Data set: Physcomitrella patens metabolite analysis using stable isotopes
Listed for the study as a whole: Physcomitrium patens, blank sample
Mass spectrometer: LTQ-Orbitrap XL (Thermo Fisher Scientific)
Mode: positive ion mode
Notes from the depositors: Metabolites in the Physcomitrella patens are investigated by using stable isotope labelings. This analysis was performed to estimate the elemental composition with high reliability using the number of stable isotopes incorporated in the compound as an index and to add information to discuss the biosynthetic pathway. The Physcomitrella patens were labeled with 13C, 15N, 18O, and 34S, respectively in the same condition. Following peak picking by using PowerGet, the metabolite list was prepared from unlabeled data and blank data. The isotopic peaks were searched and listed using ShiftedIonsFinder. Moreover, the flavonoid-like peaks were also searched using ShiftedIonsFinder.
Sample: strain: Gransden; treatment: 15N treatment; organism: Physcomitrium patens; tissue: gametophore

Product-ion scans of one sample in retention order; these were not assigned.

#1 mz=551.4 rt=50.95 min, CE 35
[175.2,72]
[209.3,74]
[224.2,105]
[239.2,64]
[248.3,73]
[275.2,73]
[283.3,81]
[346.3,99]
[357.3,180]
[360.4,70]
[362.3,73]
[398.3,135]
[412.3,111]
[429.2,82]
[430.4,139]
[440.4,107]
[454.4,74]
[458.3,69]
[460.5,114]
[478.5,81]
[496.4,184]
[534.4,999]

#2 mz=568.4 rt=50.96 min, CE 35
[171.2,28]
[173.2,31]
[175.2,32]
[185.1,36]
[197.2,51]
[209.2,53]
[221.2,40]
[223.2,32]
[225.3,42]
[235.3,32]
[305.4,29]
[323.3,42]
[338.2,506]
[349.3,37]
[428.3,30]
[429.5,81]
[430.4,94]
[458.3,56]
[475.7,107]
[476.3,999]
[549.5,55]
[550.5,128]

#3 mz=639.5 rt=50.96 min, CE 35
[269.3,39]
[285.4,58]
[287.3,60]
[335.3,55]
[337.3,70]
[359.3,41]
[361.5,41]
[449.4,36]
[463.4,36]
[487.5,36]
[501.4,40]
[509.4,34]
[513.4,35]
[527.5,44]
[529.5,128]
[541.4,43]
[547.4,468]
[555.5,69]
[565.5,106]
[593.5,35]
[603.4,51]
[621.4,999]

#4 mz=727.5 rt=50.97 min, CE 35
[283.4,140]
[327.5,145]
[339.5,175]
[376.8,156]
[422.3,515]
[423.2,884]
[440.3,141]
[441.3,166]
[526.5,307]
[527.6,481]
[543.7,174]
[544.4,999]
[545.4,738]
[575.3,160]
[582.4,161]
[589.1,189]
[645.6,200]
[677.5,353]
[681.2,243]
[695.3,169]
[708.4,752]
[709.3,976]

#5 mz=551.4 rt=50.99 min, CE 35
[175.3,177]
[197.1,107]
[201.1,127]
[209.2,169]
[223.2,121]
[239.3,115]
[265.4,178]
[283.3,156]
[319.3,111]
[333.3,107]
[345.2,366]
[349.2,140]
[359.3,144]
[397.3,143]
[411.3,265]
[429.4,325]
[439.4,112]
[453.5,132]
[459.4,229]
[495.4,242]
[533.4,999]
[534.4,161]

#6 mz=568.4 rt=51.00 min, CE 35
[175.1,29]
[185.2,35]
[187.3,36]
[197.2,46]
[209.2,49]
[211.1,32]
[221.2,33]
[223.3,30]
[225.3,30]
[235.2,29]
[237.2,30]
[239.3,29]
[277.3,30]
[323.3,38]
[338.2,509]
[429.4,58]
[430.3,95]
[458.3,47]
[475.6,92]
[476.3,999]
[549.4,46]
[550.4,122]

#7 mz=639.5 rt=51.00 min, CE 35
[241.2,30]
[269.3,35]
[283.3,33]
[285.4,58]
[287.3,57]
[335.2,92]
[337.4,61]
[359.3,39]
[361.3,49]
[363.4,31]
[463.5,32]
[487.5,40]
[501.3,38]
[527.4,47]
[529.4,143]
[541.5,63]
[547.5,480]
[555.4,89]
[565.5,110]
[593.6,35]
[603.4,55]
[621.4,999]

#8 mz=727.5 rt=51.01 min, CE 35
[293.4,122]
[422.3,663]
[423.3,285]
[440.4,233]
[441.4,154]
[526.5,254]
[534.4,181]
[543.5,146]
[544.3,529]
[545.3,329]
[576.4,166]
[628.2,226]
[645.8,170]
[647.3,155]
[665.5,190]
[677.3,191]
[681.2,417]
[691.3,126]
[694.8,145]
[696.3,130]
[708.5,999]
[709.5,762]

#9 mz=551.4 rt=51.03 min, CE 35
[175.3,191]
[197.2,148]
[201.2,125]
[209.3,171]
[211.2,113]
[223.1,166]
[265.3,146]
[267.3,114]
[283.2,185]
[321.2,132]
[333.3,110]
[345.3,368]
[359.4,135]
[385.4,118]
[397.3,122]
[411.3,242]
[429.3,345]
[459.3,209]
[471.3,114]
[495.4,225]
[533.3,999]
[534.5,172]

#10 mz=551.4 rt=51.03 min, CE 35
[197.2,111]
[209.2,78]
[223.2,83]
[276.2,91]
[305.9,81]
[344.3,78]
[346.3,135]
[357.3,94]
[358.1,101]
[360.4,131]
[398.3,104]
[411.3,95]
[412.5,114]
[414.5,84]
[416.4,76]
[429.5,114]
[430.4,218]
[454.5,76]
[468.5,94]
[478.5,89]
[496.5,233]
[534.4,999]

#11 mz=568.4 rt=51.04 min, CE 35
[173.3,24]
[175.1,26]
[183.2,24]
[185.3,32]
[197.3,38]
[207.2,27]
[209.2,54]
[211.2,42]
[221.1,33]
[223.3,29]
[235.2,33]
[239.2,33]
[289.3,25]
[338.2,543]
[397.2,25]
[415.4,27]
[429.5,77]
[430.3,80]
[458.5,49]
[476.3,999]
[549.6,83]
[550.4,109]

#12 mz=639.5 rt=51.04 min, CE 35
[267.2,36]
[269.3,39]
[285.3,58]
[287.4,60]
[335.3,82]
[337.4,62]
[361.3,42]
[363.3,46]
[447.4,36]
[449.5,38]
[473.4,40]
[475.4,41]
[501.5,46]
[513.4,48]
[527.5,60]
[529.5,157]
[541.4,62]
[547.5,520]
[555.5,71]
[565.4,112]
[603.5,52]
[621.4,999]

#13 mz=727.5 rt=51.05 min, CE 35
[416.6,150]
[422.4,702]
[423.2,523]
[429.1,128]
[440.3,216]
[469.5,152]
[511.7,135]
[526.7,536]
[543.9,391]
[544.5,257]
[545.3,717]
[569.6,178]
[599.3,208]
[613.5,172]
[639.2,144]
[645.0,148]
[662.7,232]
[677.1,271]
[681.1,397]
[691.1,339]
[708.6,999]
[709.5,799]

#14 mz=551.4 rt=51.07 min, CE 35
[173.2,114]
[175.1,265]
[209.2,133]
[211.3,115]
[223.2,188]
[225.2,124]
[265.2,210]
[283.3,138]
[319.2,124]
[345.3,352]
[349.3,124]
[357.3,130]
[359.4,119]
[397.2,150]
[399.2,116]
[411.4,273]
[429.2,384]
[453.4,122]
[459.4,180]
[495.3,232]
[533.4,999]
[534.5,145]

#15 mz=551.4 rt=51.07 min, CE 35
[198.2,68]
[209.3,68]
[223.3,89]
[320.3,103]
[321.3,66]
[345.4,75]
[346.4,141]
[357.2,153]
[360.4,96]
[386.7,66]
[397.6,72]
[398.5,98]
[412.4,109]
[415.6,67]
[429.4,104]
[430.4,160]
[440.5,96]
[452.3,82]
[468.5,74]
[496.4,229]
[533.9,76]
[534.5,999]

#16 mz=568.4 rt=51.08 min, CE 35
[175.2,28]
[183.3,25]
[185.2,27]
[197.2,37]
[199.3,27]
[209.3,33]
[223.3,31]
[225.2,28]
[235.1,32]
[237.1,27]
[249.2,26]
[265.3,34]
[277.2,28]
[305.3,31]
[323.4,28]
[338.2,462]
[429.4,74]
[430.3,100]
[458.3,50]
[476.2,999]
[549.5,56]
[550.4,110]

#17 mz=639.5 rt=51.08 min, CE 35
[285.3,74]
[287.4,58]
[333.3,33]
[335.2,78]
[337.3,73]
[359.3,45]
[361.3,57]
[363.4,39]
[383.3,33]
[447.3,35]
[449.3,45]
[473.3,37]
[501.3,36]
[513.5,37]
[529.5,127]
[541.4,49]
[547.4,484]
[555.4,60]
[565.4,117]
[593.4,35]
[603.5,61]
[621.4,999]

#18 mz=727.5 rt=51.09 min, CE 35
[269.3,153]
[422.4,395]
[423.4,610]
[441.4,225]
[449.0,154]
[453.3,156]
[469.5,158]
[526.3,181]
[527.6,522]
[544.5,590]
[572.6,179]
[582.2,192]
[583.5,155]
[659.4,240]
[664.1,157]
[677.2,253]
[679.9,195]
[681.3,337]
[695.2,387]
[707.9,617]
[708.8,887]
[709.7,999]

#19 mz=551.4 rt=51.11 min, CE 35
[175.1,181]
[185.2,113]
[197.2,114]
[209.1,147]
[211.3,100]
[223.3,109]
[265.2,125]
[283.2,131]
[331.3,101]
[345.3,339]
[349.2,110]
[357.4,111]
[359.4,119]
[397.4,122]
[411.2,285]
[429.2,377]
[451.3,118]
[453.2,102]
[459.3,216]
[495.4,203]
[533.4,999]
[534.4,122]

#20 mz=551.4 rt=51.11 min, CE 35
[187.4,94]
[223.3,110]
[265.3,110]
[293.2,80]
[318.3,80]
[346.4,172]
[357.4,168]
[360.3,102]
[398.4,146]
[399.3,98]
[404.3,86]
[411.4,97]
[412.4,161]
[414.4,108]
[429.7,123]
[430.4,177]
[440.4,116]
[460.4,80]
[495.8,89]
[496.6,277]
[510.4,88]
[534.4,999]

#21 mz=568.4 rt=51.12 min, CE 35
[171.2,35]
[173.2,32]
[183.2,34]
[187.2,26]
[197.2,46]
[209.2,39]
[211.2,32]
[221.3,51]
[223.2,29]
[225.3,32]
[235.0,26]
[277.2,26]
[323.3,42]
[338.2,508]
[415.2,29]
[429.5,75]
[430.3,87]
[443.4,27]
[458.5,46]
[476.2,999]
[549.6,49]
[550.5,142]

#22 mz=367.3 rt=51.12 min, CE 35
[135.1,95]
[157.1,152]
[171.1,140]
[173.2,107]
[175.1,113]
[183.2,114]
[187.2,100]
[197.1,107]
[199.3,132]
[201.2,119]
[209.2,423]
[213.3,147]
[225.2,102]
[227.1,999]
[239.3,111]
[255.1,107]
[265.2,124]
[275.3,130]
[283.2,98]
[293.3,128]
[331.3,148]
[349.3,918]

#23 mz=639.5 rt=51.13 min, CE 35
[269.4,43]
[285.3,57]
[287.3,54]
[335.4,83]
[337.4,56]
[359.3,43]
[363.4,36]
[383.3,41]
[403.3,36]
[435.4,42]
[463.3,39]
[473.4,35]
[501.4,44]
[513.5,45]
[527.4,51]
[529.5,141]
[541.4,49]
[547.5,404]
[555.4,58]
[565.4,112]
[603.5,36]
[621.4,999]

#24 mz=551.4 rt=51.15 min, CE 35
[175.3,208]
[187.2,139]
[197.1,131]
[209.2,133]
[223.2,140]
[265.2,168]
[267.3,121]
[283.2,152]
[317.3,121]
[333.4,120]
[345.2,361]
[349.3,129]
[359.4,135]
[397.3,124]
[399.4,116]
[411.5,216]
[429.4,295]
[451.4,112]
[459.3,233]
[495.4,284]
[533.4,999]
[534.5,186]

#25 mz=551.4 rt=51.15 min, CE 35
[175.2,95]
[211.1,75]
[223.3,84]
[251.2,85]
[265.2,89]
[284.3,76]
[345.3,91]
[346.3,112]
[357.3,107]
[359.3,81]
[360.4,116]
[398.4,124]
[399.5,97]
[412.4,160]
[430.5,197]
[440.5,80]
[454.5,129]
[478.4,89]
[495.6,103]
[496.5,267]
[510.3,78]
[534.3,999]

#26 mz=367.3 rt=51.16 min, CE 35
[157.1,147]
[171.1,124]
[173.2,95]
[175.3,98]
[183.2,135]
[187.2,93]
[197.1,115]
[199.2,153]
[201.1,101]
[209.2,468]
[213.2,145]
[225.1,110]
[227.1,914]
[239.3,100]
[253.2,98]
[255.2,94]
[265.3,123]
[275.2,147]
[283.2,95]
[293.3,102]
[331.4,163]
[349.2,999]

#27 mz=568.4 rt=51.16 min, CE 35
[171.2,26]
[183.1,41]
[185.1,34]
[187.1,32]
[197.2,56]
[209.2,44]
[211.2,34]
[213.3,28]
[221.2,43]
[237.3,28]
[259.3,36]
[323.3,37]
[338.1,510]
[359.4,31]
[415.5,27]
[429.5,65]
[430.3,72]
[458.2,35]
[476.2,999]
[512.4,27]
[549.5,54]
[550.4,144]

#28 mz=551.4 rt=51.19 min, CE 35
[175.2,214]
[187.2,116]
[197.2,127]
[209.2,154]
[211.1,129]
[223.2,178]
[237.3,115]
[265.4,122]
[277.3,115]
[283.2,152]
[307.3,119]
[333.3,121]
[345.2,430]
[349.1,131]
[359.4,123]
[397.3,121]
[411.3,216]
[429.3,370]
[459.4,274]
[495.3,270]
[533.4,999]
[534.4,218]

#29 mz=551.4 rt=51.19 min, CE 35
[175.2,130]
[195.2,82]
[209.1,99]
[210.2,109]
[265.2,105]
[334.3,99]
[345.3,103]
[346.3,224]
[348.4,83]
[360.3,124]
[398.5,118]
[412.4,194]
[416.3,86]
[429.6,112]
[430.4,196]
[451.7,100]
[454.4,100]
[494.7,94]
[495.8,132]
[496.5,325]
[533.7,114]
[534.4,999]

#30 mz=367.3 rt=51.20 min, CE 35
[145.0,92]
[157.1,145]
[159.1,105]
[171.0,131]
[173.2,111]
[175.1,123]
[183.1,135]
[187.1,110]
[197.2,93]
[199.2,125]
[209.2,480]
[213.2,151]
[225.1,115]
[227.1,999]
[239.2,113]
[265.3,135]
[275.2,131]
[283.2,100]
[293.3,129]
[307.2,99]
[331.3,200]
[349.2,927]

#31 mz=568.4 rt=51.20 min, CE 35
[173.3,25]
[175.2,25]
[183.2,27]
[185.2,44]
[197.2,43]
[207.3,29]
[209.1,49]
[211.3,30]
[221.2,34]
[237.2,26]
[239.3,35]
[277.3,36]
[323.4,30]
[337.6,94]
[338.3,367]
[415.3,27]
[429.3,71]
[430.3,109]
[458.2,45]
[476.2,999]
[549.7,79]
[550.4,115]

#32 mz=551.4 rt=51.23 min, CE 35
[175.2,200]
[187.3,121]
[197.3,165]
[209.2,181]
[223.3,123]
[265.3,202]
[283.2,181]
[289.3,121]
[307.2,139]
[345.1,382]
[349.3,131]
[359.3,126]
[397.3,190]
[411.3,260]
[429.4,375]
[453.4,127]
[457.5,124]
[459.3,201]
[467.3,133]
[495.5,239]
[533.3,999]
[534.5,248]

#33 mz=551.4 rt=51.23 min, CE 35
[175.2,99]
[211.3,95]
[345.3,92]
[346.4,109]
[357.4,127]
[360.5,86]
[376.4,103]
[398.1,207]
[411.4,105]
[412.4,195]
[414.2,93]
[429.6,150]
[430.5,168]
[440.2,122]
[452.4,118]
[454.4,99]
[460.5,95]
[468.5,84]
[482.5,90]
[496.4,269]
[533.8,158]
[534.5,999]

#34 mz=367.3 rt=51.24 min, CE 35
[119.0,98]
[157.3,94]
[171.1,114]
[175.2,124]
[183.3,98]
[187.2,95]
[197.3,118]
[199.2,150]
[209.2,400]
[211.2,102]
[213.2,154]
[225.1,107]
[227.2,853]
[253.2,94]
[255.2,98]
[265.4,135]
[275.1,149]
[283.1,103]
[293.1,129]
[307.4,98]
[331.3,169]
[349.3,999]

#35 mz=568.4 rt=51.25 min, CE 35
[183.0,28]
[185.2,29]
[187.3,36]
[197.2,48]
[209.2,37]
[211.2,30]
[221.2,32]
[223.3,35]
[225.2,26]
[261.1,24]
[263.3,30]
[277.2,31]
[283.3,30]
[323.3,36]
[337.5,55]
[338.2,372]
[429.5,68]
[430.3,80]
[458.3,36]
[476.3,999]
[549.4,80]
[550.4,119]

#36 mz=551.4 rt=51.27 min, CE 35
[175.2,152]
[187.2,117]
[197.3,123]
[209.2,141]
[211.2,121]
[223.2,151]
[265.2,143]
[279.2,122]
[283.3,120]
[321.4,151]
[331.3,114]
[345.3,365]
[349.3,117]
[359.4,170]
[397.4,160]
[411.4,229]
[429.3,319]
[459.4,222]
[495.2,222]
[532.8,153]
[533.4,999]
[534.5,196]

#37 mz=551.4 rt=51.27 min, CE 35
[171.2,82]
[175.2,91]
[209.1,129]
[282.2,95]
[292.3,84]
[345.4,107]
[346.3,130]
[357.3,84]
[358.4,85]
[360.5,103]
[386.3,90]
[398.4,136]
[400.4,90]
[411.3,105]
[412.3,173]
[429.6,105]
[430.4,210]
[452.5,154]
[468.3,92]
[472.5,85]
[496.4,190]
[534.4,999]

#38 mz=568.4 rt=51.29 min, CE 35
[173.2,30]
[175.2,28]
[183.2,37]
[185.2,33]
[187.2,27]
[197.1,52]
[207.3,31]
[209.2,41]
[211.3,41]
[223.2,41]
[237.3,37]
[241.2,27]
[265.3,27]
[283.2,27]
[323.3,31]
[338.1,413]
[415.4,32]
[429.3,49]
[430.4,78]
[476.3,999]
[549.5,61]
[550.4,132]

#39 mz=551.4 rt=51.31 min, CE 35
[175.1,189]
[197.3,107]
[209.3,150]
[211.2,113]
[223.2,110]
[265.3,150]
[283.3,147]
[289.3,112]
[321.2,122]
[333.2,105]
[345.3,340]
[349.3,137]
[357.3,112]
[359.4,133]
[397.3,134]
[411.3,250]
[429.4,375]
[459.4,174]
[471.4,120]
[495.3,225]
[533.3,999]
[534.4,185]

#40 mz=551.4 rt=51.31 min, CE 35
[175.1,79]
[195.2,78]
[211.2,78]
[223.3,82]
[265.4,73]
[277.3,86]
[345.3,96]
[346.3,199]
[357.0,115]
[360.5,81]
[398.4,147]
[400.3,82]
[412.4,115]
[429.2,102]
[430.3,138]
[452.4,83]
[460.5,101]
[468.0,74]
[472.5,71]
[495.6,75]
[496.4,191]
[534.4,999]

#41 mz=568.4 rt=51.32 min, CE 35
[185.1,38]
[197.1,41]
[207.2,26]
[209.2,45]
[211.2,31]
[221.1,28]
[237.4,37]
[265.2,27]
[275.3,29]
[277.3,27]
[297.4,25]
[323.3,26]
[338.1,411]
[412.3,27]
[415.4,28]
[428.6,26]
[429.4,48]
[430.3,79]
[458.3,70]
[476.3,999]
[549.5,83]
[550.5,201]

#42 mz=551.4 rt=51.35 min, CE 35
[175.1,249]
[197.2,143]
[209.3,160]
[213.3,134]
[223.2,197]
[239.3,127]
[251.1,133]
[265.2,177]
[275.2,135]
[283.3,181]
[333.3,191]
[345.2,465]
[349.3,133]
[359.4,145]
[397.2,195]
[411.3,313]
[429.4,408]
[459.3,240]
[495.3,286]
[532.8,191]
[533.5,999]
[534.3,184]

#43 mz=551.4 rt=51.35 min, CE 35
[209.2,112]
[265.1,106]
[266.5,110]
[346.4,186]
[349.3,101]
[357.3,158]
[359.5,97]
[360.5,99]
[374.3,91]
[398.5,139]
[410.2,104]
[412.3,156]
[414.5,117]
[429.3,134]
[430.4,188]
[460.4,133]
[468.5,148]
[472.5,94]
[478.4,175]
[496.6,320]
[533.7,169]
[534.4,999]

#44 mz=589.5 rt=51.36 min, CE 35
[247.4,24]
[311.3,30]
[335.3,29]
[337.3,36]
[339.4,26]
[389.4,25]
[403.4,27]
[413.4,24]
[417.4,36]
[463.3,34]
[473.4,29]
[477.5,100]
[479.4,47]
[487.4,32]
[491.5,122]
[497.4,294]
[505.4,68]
[515.4,134]
[519.3,44]
[533.4,32]
[553.5,41]
[571.4,999]

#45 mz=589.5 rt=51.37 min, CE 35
[311.3,40]
[403.4,39]
[417.5,44]
[463.4,47]
[477.4,143]
[478.4,81]
[479.4,64]
[480.5,55]
[491.5,171]
[492.4,100]
[497.5,358]
[498.5,260]
[505.3,103]
[506.4,79]
[515.4,146]
[516.5,106]
[519.5,52]
[531.5,48]
[533.6,49]
[554.5,50]
[571.5,999]
[572.5,930]

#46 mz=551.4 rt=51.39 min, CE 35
[171.2,140]
[175.2,259]
[197.2,149]
[201.1,123]
[209.1,207]
[223.2,177]
[265.3,166]
[283.3,205]
[307.3,134]
[333.2,138]
[345.3,449]
[349.4,121]
[359.2,222]
[397.3,178]
[411.3,353]
[429.3,361]
[459.3,302]
[471.4,127]
[495.3,343]
[532.9,324]
[533.5,999]
[534.4,188]

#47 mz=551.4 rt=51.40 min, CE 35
[173.3,110]
[209.2,113]
[211.2,119]
[213.5,87]
[225.1,89]
[306.1,91]
[345.4,101]
[349.4,141]
[357.4,110]
[398.5,145]
[399.3,100]
[400.4,98]
[412.4,208]
[414.0,100]
[429.4,131]
[430.4,213]
[440.5,104]
[452.3,132]
[468.4,166]
[495.7,100]
[496.4,331]
[534.4,999]

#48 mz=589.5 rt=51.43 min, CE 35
[307.2,29]
[311.1,26]
[335.4,34]
[337.4,42]
[417.5,33]
[463.5,27]
[477.4,93]
[478.4,28]
[479.5,43]
[491.5,104]
[492.4,36]
[497.5,281]
[498.5,88]
[505.4,71]
[506.6,28]
[515.4,119]
[516.4,30]
[519.5,29]
[533.5,32]
[553.4,55]
[571.4,999]
[572.5,358]

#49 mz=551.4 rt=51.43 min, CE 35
[173.2,93]
[175.1,119]
[185.2,97]
[209.3,99]
[223.2,115]
[239.2,87]
[263.3,93]
[265.3,135]
[267.3,88]
[283.4,117]
[319.4,96]
[321.2,92]
[345.3,268]
[347.2,90]
[359.4,118]
[397.4,140]
[411.4,225]
[429.4,304]
[453.5,96]
[459.4,122]
[495.5,277]
[533.4,999]

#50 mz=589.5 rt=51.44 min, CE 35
[359.3,35]
[417.5,44]
[463.4,38]
[477.4,117]
[478.4,97]
[479.5,68]
[480.5,47]
[491.4,166]
[492.4,136]
[497.5,357]
[498.5,279]
[505.5,105]
[506.4,70]
[515.4,144]
[516.5,122]
[519.3,53]
[531.4,37]
[533.5,44]
[534.5,36]
[554.5,48]
[571.5,962]
[572.5,999]

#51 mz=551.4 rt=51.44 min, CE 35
[175.3,92]
[197.2,100]
[209.1,100]
[223.1,115]
[265.3,120]
[320.3,122]
[345.5,92]
[347.3,87]
[357.3,224]
[360.3,98]
[397.4,99]
[398.4,161]
[400.4,100]
[412.0,136]
[414.4,106]
[429.3,181]
[430.3,271]
[452.5,107]
[468.5,98]
[482.4,96]
[496.4,221]
[534.3,999]

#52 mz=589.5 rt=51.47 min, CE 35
[261.3,25]
[309.4,26]
[311.2,34]
[337.2,32]
[339.4,25]
[463.4,32]
[473.4,30]
[477.4,95]
[478.5,40]
[479.5,52]
[491.4,116]
[492.4,39]
[497.5,248]
[498.5,69]
[505.3,59]
[515.4,108]
[516.5,43]
[519.4,26]
[533.6,31]
[553.6,29]
[571.4,999]
[572.6,305]

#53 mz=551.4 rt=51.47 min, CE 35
[175.2,142]
[199.3,95]
[209.2,131]
[211.2,104]
[223.2,140]
[237.2,96]
[267.3,96]
[275.3,100]
[283.3,129]
[291.2,109]
[345.4,207]
[359.3,99]
[397.4,100]
[411.5,221]
[415.4,101]
[429.3,320]
[439.4,102]
[457.3,101]
[459.3,133]
[495.3,283]
[532.5,103]
[533.4,999]

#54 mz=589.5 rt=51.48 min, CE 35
[389.5,31]
[463.5,38]
[464.5,31]
[473.4,36]
[477.5,102]
[478.4,82]
[479.5,42]
[480.5,54]
[491.4,143]
[492.5,117]
[497.5,214]
[498.5,240]
[505.5,81]
[506.5,60]
[515.4,98]
[516.4,117]
[519.4,32]
[520.4,32]
[534.5,32]
[554.5,33]
[571.5,717]
[572.5,999]

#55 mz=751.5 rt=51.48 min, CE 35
[309.8,27]
[407.4,84]
[453.5,56]
[463.3,35]
[547.2,27]
[575.5,32]
[588.4,66]
[589.5,999]
[590.1,33]
[607.3,27]
[628.1,38]
[655.6,44]
[664.1,41]
[669.6,47]
[691.4,28]
[696.7,38]
[697.6,171]
[715.4,418]
[732.2,114]
[733.3,821]
[734.1,47]
[751.6,543]

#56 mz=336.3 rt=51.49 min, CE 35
[135.1,20]
[149.2,23]
[156.2,27]
[170.1,23]
[177.1,24]
[184.3,30]
[198.3,42]
[205.3,20]
[210.3,20]
[212.1,42]
[221.3,29]
[224.3,35]
[226.2,48]
[235.2,22]
[238.3,39]
[240.3,54]
[252.3,41]
[254.3,37]
[266.3,35]
[280.4,28]
[301.3,402]
[319.3,999]

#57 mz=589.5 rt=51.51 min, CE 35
[389.3,32]
[418.4,30]
[463.4,29]
[473.3,34]
[477.4,80]
[478.4,82]
[479.5,54]
[480.5,54]
[491.5,142]
[492.5,96]
[497.4,216]
[498.5,242]
[505.4,52]
[506.4,75]
[515.4,74]
[516.5,128]
[520.4,29]
[533.6,29]
[534.5,33]
[553.5,35]
[571.5,506]
[572.5,999]

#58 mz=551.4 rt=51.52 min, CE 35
[175.2,123]
[209.3,132]
[223.3,91]
[253.2,91]
[255.3,86]
[259.2,77]
[263.1,87]
[265.1,114]
[267.3,89]
[337.4,91]
[345.3,148]
[349.3,94]
[359.3,110]
[397.2,160]
[399.4,87]
[411.3,179]
[429.2,375]
[451.3,96]
[453.5,88]
[459.3,99]
[495.3,264]
[533.4,999]

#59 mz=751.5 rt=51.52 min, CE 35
[407.5,29]
[453.1,28]
[471.7,53]
[497.6,36]
[508.8,30]
[519.6,34]
[569.4,88]
[587.6,47]
[589.5,999]
[615.5,36]
[634.7,28]
[664.0,38]
[676.5,36]
[679.3,75]
[687.5,28]
[691.2,51]
[697.4,131]
[715.5,268]
[719.6,51]
[732.5,101]
[733.3,872]
[751.5,522]

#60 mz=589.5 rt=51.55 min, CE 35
[309.4,36]
[311.3,35]
[335.4,34]
[337.3,43]
[339.3,28]
[399.4,26]
[417.3,42]
[473.4,26]
[477.4,114]
[478.5,29]
[479.4,66]
[480.5,31]
[491.4,103]
[492.4,46]
[497.4,237]
[498.5,79]
[505.4,72]
[515.4,126]
[533.4,27]
[553.6,31]
[571.4,999]
[572.5,296]
